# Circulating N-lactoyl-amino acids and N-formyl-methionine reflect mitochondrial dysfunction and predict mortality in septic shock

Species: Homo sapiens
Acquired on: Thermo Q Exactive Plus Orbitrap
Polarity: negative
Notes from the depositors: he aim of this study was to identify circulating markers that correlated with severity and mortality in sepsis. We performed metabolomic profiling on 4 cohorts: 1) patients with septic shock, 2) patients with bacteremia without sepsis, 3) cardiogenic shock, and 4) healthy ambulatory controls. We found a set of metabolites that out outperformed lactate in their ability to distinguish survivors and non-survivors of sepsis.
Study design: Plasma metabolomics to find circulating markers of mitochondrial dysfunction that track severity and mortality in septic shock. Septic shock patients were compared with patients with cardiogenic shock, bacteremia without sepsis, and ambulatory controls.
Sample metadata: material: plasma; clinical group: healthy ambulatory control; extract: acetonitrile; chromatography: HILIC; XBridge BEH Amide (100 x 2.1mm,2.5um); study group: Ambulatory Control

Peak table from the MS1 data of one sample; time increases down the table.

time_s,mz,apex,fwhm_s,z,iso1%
89,219.139,2.6e5,6,-,-
89,185.155,2.6e5,5,-,-
89,419.208,2.6e5,5,-,-
89,155.874,2.5e5,5,-,-
89,329.176,2.3e5,6,-,-
89,431.317,2.1e5,12,1,41
89,225.060,2.0e5,6,-,-
89,890.592,1.3e5,5,-,-
89,359.114,9.4e4,9,-,-
89,159.058,7.6e4,5,-,-
89,442.155,6.6e4,5,-,-
89,291.197,5.8e4,5,-,-
89,283.155,5.7e4,5,-,-
89,553.426,5.5e4,5,-,-
90,87.045,5.6e5,19,-,-
90,892.607,3.2e5,6,1,53
90,368.119,2.6e5,8,-,-
90,243.197,2.2e5,9,-,-
90,852.614,2.1e5,6,1,61
90,181.992,1.9e5,7,-,-
90,149.134,1.8e5,6,-,-
90,501.395,1.5e5,7,-,-
90,257.046,1.5e5,6,-,-
90,373.275,1.2e5,9,-,-
90,331.192,1.2e5,5,-,-
90,847.560,1.2e5,7,-,-
90,99.020,1.2e5,40,-,-
90,849.575,9.6e4,7,-,-
90,237.077,9.2e4,7,-,-
90,309.207,9.1e4,11,-,-
90,255.056,8.8e4,6,-,-
90,850.598,8.5e4,5,-,-
90,148.062,7.8e4,6,-,-
90,228.958,7.8e4,5,-,-
90,854.589,7.4e4,5,-,-
90,154.051,5.7e4,5,-,-
90,242.140,5.7e4,5,-,-
90,404.208,5.1e4,5,-,-
91,595.495,7.5e5,8,1,46
91,421.224,6.6e5,7,1,27
91,221.155,5.9e5,8,1,18
91,241.181,4.6e5,11,1,19
91,838.560,3.5e5,7,1,50
91,589.448,3.2e5,8,1,39
91,571.437,3.2e5,8,1,43
91,577.485,2.9e5,8,1,50
91,309.171,2.9e5,7,1,13
91,165.067,2.6e5,8,-,-
91,473.364,2.3e5,8,1,37
91,545.421,2.3e5,8,1,33
91,196.025,2.1e5,7,-,-
91,93.035,2.0e5,9,-,-
91,220.147,1.8e5,7,-,-
91,378.192,1.8e5,5,-,-
91,851.594,1.5e5,8,-,-
91,233.013,1.5e5,9,-,-
91,573.241,1.5e5,6,-,-
91,826.597,1.5e5,7,-,-
91,547.437,1.4e5,9,1,46
91,557.246,1.3e5,5,-,-
91,287.223,1.1e5,8,-,-
91,471.348,1.1e5,9,-,-
91,265.181,1.0e5,11,-,-
91,447.349,9.6e4,6,-,-
91,579.500,8.7e4,7,-,-
91,74.025,6.9e4,82,-,-
91,93.512,6.2e4,5,-,-
92,746.513,6.8e5,5,1,49
92,445.333,6.3e5,6,1,32
92,162.020,4.6e5,7,-,-
92,823.561,4.0e5,8,-,-
92,152.986,3.8e5,9,-,-
92,173.072,3.2e5,9,-,-
92,774.544,3.1e5,6,1,51
92,790.537,2.4e5,5,1,54
92,191.108,2.2e5,12,-,-
92,519.406,2.0e5,8,1,37
92,772.529,2.0e5,6,1,53
92,825.578,1.8e5,9,-,-
92,827.596,1.7e5,11,-,-
92,565.448,1.5e5,8,1,35
92,776.559,1.3e5,6,-,-
92,567.463,1.3e5,8,-,-
92,383.176,1.3e5,6,-,-
92,521.422,1.2e5,8,-,-
92,443.317,1.2e5,8,-,-
92,569.479,1.1e5,7,-,-
92,493.390,9.1e4,8,-,-
92,587.432,7.7e4,7,-,-
92,607.459,7.4e4,7,-,-
92,125.024,6.4e4,11,-,-
92,337.238,5.9e4,11,-,-
92,552.472,5.0e4,6,-,-
93,738.508,7.2e5,6,1,43
93,764.523,5.9e5,6,1,46
93,163.077,4.4e5,9,-,-
93,375.291,3.1e5,7,1,28
93,517.390,2.8e5,8,1,47
93,814.561,2.0e5,7,1,53
93,156.042,1.9e5,7,-,-
93,591.391,1.8e5,5,-,-
93,147.118,1.7e5,7,-,-
93,455.317,1.4e5,6,-,-
93,194.082,1.2e5,7,-,-
93,181.051,1.2e5,8,-,-
93,135.056,1.1e5,9,-,-
93,214.087,1.0e5,7,-,-
93,225.113,9.5e4,11,-,-
93,140.035,9.1e4,9,-,-
93,181.124,7.8e4,6,-,-
93,197.049,7.6e4,8,-,-
93,515.374,7.4e4,7,-,-
93,802.562,5.6e4,5,-,-
93,419.317,5.5e4,6,-,-
93,417.301,5.3e4,5,-,-
93,335.223,3.6e4,8,-,-
94,799.561,5.5e5,7,1,42
94,385.169,5.5e5,7,1,18
94,429.301,5.2e5,6,-,-
94,225.125,4.8e5,6,-,-
94,742.540,3.1e5,5,1,44
94,714.508,2.9e5,5,-,-
94,740.523,2.9e5,6,-,-
94,284.223,2.4e5,5,-,-
94,387.185,2.4e5,7,-,-
94,279.614,2.2e5,6,-,-
94,171.012,1.9e5,7,-,-
94,489.359,1.8e5,9,1,28
94,90.734,1.4e5,6,-,-
94,491.375,1.3e5,11,-,-
94,435.312,1.0e5,7,-,-
94,609.474,9.0e4,7,-,-
94,467.375,6.7e4,6,-,-
94,153.056,5.6e4,11,-,-
94,171.020,4.6e4,56,-,-
94,211.025,4.5e4,5,-,-
96,455.248,5.2e5,6,1,24
96,246.075,5.1e5,6,2,19
96,155.108,5.0e5,7,-,-
96,215.165,4.9e5,6,-,-
96,203.997,4.0e5,6,-,-
96,537.416,3.3e5,6,1,32
96,249.113,3.2e5,6,-,-
96,82.954,3.0e5,7,-,-
96,313.239,2.9e5,6,-,-
96,128.035,2.3e5,9,-,-
96,223.061,2.2e5,6,-,-
96,219.066,1.8e5,7,-,-
96,108.022,1.7e5,5,-,-
96,195.078,1.7e5,5,-,-
96,577.375,1.4e5,4,-,-
96,461.328,1.3e5,7,-,-
96,315.254,1.2e5,5,-,-
96,790.564,1.2e5,5,-,-
96,84.951,1.1e5,6,-,-
96,463.344,1.0e5,9,-,-
96,139.113,9.6e4,5,-,-
96,465.359,9.0e4,7,-,-
96,445.191,8.9e4,6,-,-
96,333.207,8.6e4,6,-,-
96,217.062,7.7e4,7,-,-
96,539.433,7.6e4,5,-,-
96,487.343,6.8e4,7,-,-
96,828.600,5.7e4,11,-,-
96,439.343,5.7e4,6,-,-
96,533.385,5.0e4,6,-,-
96,223.098,4.5e4,14,-,-
97,363.114,7.4e5,6,1,17
97,101.025,7.2e5,7,-,-
97,98.025,6.9e5,12,-,-
97,163.040,6.7e5,5,-,-
97,280.622,6.7e5,6,2,30
97,327.218,5.3e5,5,1,18
97,465.286,5.3e5,5,1,26
97,121.102,4.6e5,6,-,-
97,509.289,4.5e5,4,1,27
97,199.098,4.1e5,5,-,-
97,507.273,3.5e5,4,-,-
97,201.150,3.3e5,5,-,-
97,253.145,3.1e5,5,-,-
97,221.082,2.7e5,5,-,-
97,857.518,2.5e5,5,1,51
97,209.118,2.4e5,6,-,-
97,181.087,2.1e5,7,-,-
97,201.113,2.1e5,6,-,-
97,197.082,2.0e5,13,-,-
97,483.273,2.0e5,4,-,-
97,199.134,2.0e5,5,-,-
97,420.086,1.9e5,4,-,-
97,861.549,1.7e5,5,-,-
97,173.118,1.6e5,8,-,-
97,189.096,1.4e5,4,-,-
97,509.385,1.2e5,5,-,-
97,535.401,1.2e5,6,-,-
97,251.129,1.2e5,5,-,-
97,127.051,1.2e5,5,-,-
97,219.079,1.0e5,9,-,-
97,278.060,9.6e4,6,-,-
97,387.255,9.5e4,8,-,-
97,224.971,9.4e4,11,-,-
